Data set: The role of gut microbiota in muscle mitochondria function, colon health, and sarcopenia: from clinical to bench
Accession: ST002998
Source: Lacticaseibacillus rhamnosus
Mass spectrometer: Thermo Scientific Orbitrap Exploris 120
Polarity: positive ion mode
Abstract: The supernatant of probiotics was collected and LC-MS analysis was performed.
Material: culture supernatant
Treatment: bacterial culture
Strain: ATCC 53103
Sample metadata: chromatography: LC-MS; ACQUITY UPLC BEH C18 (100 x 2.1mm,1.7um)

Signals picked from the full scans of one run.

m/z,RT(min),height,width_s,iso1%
761.3,4.16,1.2e6,3,-
761.8,4.16,9.2e5,4,-
583.3,4.16,8.9e5,5,-
773.4,4.16,8.4e5,7,-
630.3,4.16,7.7e5,3,-
289.1,4.16,7.6e5,5,-
477.2,4.16,7.1e5,3,-
246.2,4.16,6.3e5,3,-
395.7,4.16,6.1e5,3,-
869.5,4.16,5.8e5,3,-
1143.6,4.16,5.7e5,3,67
719.3,4.16,5.4e5,3,-
801.4,4.17,1.9e6,4,-
372.2,4.17,1.8e6,3,-
543.2,4.17,1.8e6,4,-
772.9,4.17,1.1e6,7,51
221.6,4.17,6.2e5,5,-
821.5,4.17,5.3e5,3,-
509.3,4.17,5.3e5,4,-
994.5,4.17,5.3e5,4,47
324.1,4.18,2.2e6,5,11
420.2,4.18,1.4e6,4,-
625.8,4.18,1.2e6,5,31
415.2,4.18,1.2e6,3,-
304.1,4.18,8.3e5,4,-
112.1,4.18,8.0e5,3,-
646.8,4.18,7.1e5,3,-
540.8,4.18,6.4e5,3,-
445.2,4.18,6.4e5,4,-
272.1,4.18,6.1e5,3,-
708.4,4.18,6.1e5,7,-
661.3,4.19,5.7e6,4,30
582.3,4.19,5.0e6,4,-
499.1,4.19,1.1e6,3,-
1022.5,4.19,1.1e6,4,44
574.8,4.19,9.0e5,3,-
835.4,4.19,8.4e5,9,-
618.8,4.19,7.7e5,3,-
592.8,4.19,6.3e5,5,-
306.2,4.19,6.2e5,4,-
345.2,4.19,5.8e5,3,-
694.8,4.19,5.5e5,4,44
593.3,4.19,5.3e5,6,-
416.2,4.20,3.1e6,3,18
683.3,4.20,2.2e6,7,-
367.1,4.20,1.8e6,4,13
375.2,4.20,1.5e6,6,40
447.3,4.20,1.4e6,3,-
780.4,4.20,1.2e6,5,57
488.8,4.20,8.8e5,4,22
286.2,4.20,6.6e5,3,-
695.3,4.20,5.9e5,4,-
576.3,4.20,5.3e5,4,-
489.3,4.20,5.3e5,6,-
783.4,4.21,5.5e6,3,45
285.2,4.21,1.9e6,5,-
408.2,4.21,1.9e6,4,-
392.2,4.21,1.7e6,4,-
639.3,4.21,1.1e6,8,-
456.2,4.21,1.0e6,3,-
702.3,4.21,1.0e6,3,38
392.7,4.21,7.7e5,4,-
1027.5,4.21,4.9e5,3,50
364.1,4.22,3.0e6,4,10
334.2,4.22,2.4e6,3,14
455.7,4.22,2.2e6,4,13
290.1,4.22,2.1e6,3,-
544.3,4.22,2.0e6,4,-
248.2,4.22,1.9e6,3,-
500.3,4.22,1.8e6,5,18
616.3,4.22,1.3e6,3,31
260.2,4.22,1.2e6,3,-
809.4,4.22,1.1e6,4,-
809.9,4.22,9.8e5,4,-
361.2,4.22,9.6e5,3,-
908.4,4.22,8.7e5,7,52
500.8,4.22,8.7e5,5,-
406.2,4.22,7.7e5,4,-
334.7,4.22,7.3e5,4,-
420.7,4.22,6.9e5,3,-
800.9,4.22,6.7e5,4,-
152.1,4.22,5.8e5,4,-
608.3,4.22,5.5e5,4,-
812.4,4.22,5.2e5,3,32
610.3,4.23,7.2e6,8,37
234.1,4.23,5.3e6,4,9
387.2,4.23,1.7e6,3,-
632.3,4.23,1.5e6,5,39
471.3,4.23,1.1e6,7,-
451.7,4.23,1.1e6,3,-
551.3,4.23,7.9e5,3,-
731.3,4.23,7.8e5,3,44
474.2,4.23,7.7e5,8,38
485.2,4.23,6.7e5,4,-
594.3,4.23,6.1e5,3,-
861.4,4.23,6.0e5,3,73
675.3,4.23,5.9e5,4,46
452.2,4.23,5.7e5,3,-
504.3,4.23,4.8e5,3,-
232.1,4.24,7.7e6,5,7
321.2,4.24,7.6e6,3,6
687.3,4.24,2.6e6,3,33
321.7,4.24,2.1e6,3,-
469.2,4.24,1.1e6,2,23
788.4,4.24,1.1e6,3,-
71.3,4.24,9.1e5,3,-
487.2,4.24,7.2e5,3,-
701.4,4.24,5.5e5,3,-
399.2,4.24,5.1e5,4,-
313.2,4.26,7.4e6,4,6
216.1,4.26,5.3e6,5,9
313.7,4.26,2.2e6,4,-
472.2,4.26,1.1e6,3,-
690.4,4.26,9.2e5,3,-
388.2,4.26,8.5e5,7,-
724.8,4.26,6.1e5,4,-
732.9,4.26,6.0e5,3,-
511.2,4.26,6.0e5,5,-
720.3,4.26,5.3e5,4,-
467.7,4.26,5.0e5,5,-
304.2,4.27,4.4e6,3,-
261.2,4.27,3.1e6,3,-
414.2,4.27,2.2e6,4,-
628.8,4.27,2.0e6,3,25
238.0,4.27,1.2e6,3,-
629.3,4.27,1.1e6,3,-
1010.4,4.27,1.0e6,3,63
444.2,4.27,6.6e5,4,-
239.1,4.27,6.4e5,5,-
842.4,4.27,5.9e5,5,-
657.3,4.27,5.6e5,7,-
600.3,4.27,5.5e5,2,-
349.1,4.28,3.9e6,3,-
271.2,4.28,2.7e6,5,-
517.2,4.28,1.3e6,4,-
403.7,4.28,1.2e6,3,-
709.9,4.28,9.4e5,4,-
895.4,4.28,9.2e5,6,49
548.3,4.28,8.7e5,5,26
710.4,4.28,8.5e5,5,-
613.8,4.28,8.5e5,5,31
460.2,4.28,8.4e5,3,-
495.3,4.28,7.2e5,4,-
517.7,4.28,6.7e5,4,-
806.4,4.28,6.0e5,5,38
377.7,4.28,5.1e5,4,-
347.2,4.29,4.4e6,3,12
867.4,4.29,3.0e6,3,41
610.8,4.29,2.9e6,4,23
580.3,4.29,2.1e6,4,25
402.2,4.29,1.5e6,3,-
562.3,4.29,1.4e6,5,41
580.8,4.29,1.3e6,3,-
346.2,4.29,1.3e6,4,-
577.2,4.29,1.1e6,3,-
255.1,4.29,9.8e5,5,-
584.2,4.29,8.5e5,3,-
621.8,4.29,8.0e5,5,-
889.4,4.29,7.0e5,4,42
622.3,4.29,6.6e5,5,64
855.4,4.29,6.6e5,7,47
772.3,4.29,5.7e5,5,-
912.4,4.29,5.5e5,3,-
614.3,4.29,5.1e5,7,-
591.3,4.29,4.9e5,6,-
277.1,4.30,7.8e6,3,12
601.3,4.30,5.6e6,3,28
601.8,4.30,4.0e6,4,-
447.2,4.30,3.8e6,4,-
743.4,4.30,2.5e6,3,35
722.3,4.30,2.4e6,3,35
427.2,4.30,2.3e6,5,17
853.4,4.30,2.2e6,4,-
684.3,4.30,2.1e6,3,28
938.4,4.30,2.1e6,3,51
662.8,4.30,1.9e6,7,-
619.3,4.30,1.6e6,5,-
619.8,4.30,1.5e6,4,-
882.4,4.30,1.4e6,3,42
684.8,4.30,1.2e6,3,-
427.7,4.30,8.3e5,5,-
519.2,4.30,8.3e5,3,-
649.8,4.30,8.1e5,4,-
670.3,4.30,6.9e5,3,31
767.4,4.30,6.5e5,7,-
386.2,4.30,6.4e5,7,-
767.9,4.30,6.1e5,3,-
892.5,4.30,5.6e5,3,63
650.3,4.30,5.3e5,4,-
618.3,4.30,5.2e5,4,-
631.3,4.31,3.5e6,3,45
357.2,4.31,7.0e5,5,-
738.4,4.31,5.3e5,3,-
377.2,4.31,5.2e5,6,-
712.4,4.32,2.0e6,4,32
356.7,4.32,2.0e6,5,-
257.2,4.32,1.3e6,3,-
404.2,4.32,8.2e5,5,43
305.2,4.32,7.8e5,5,-
810.4,4.32,6.8e5,5,-
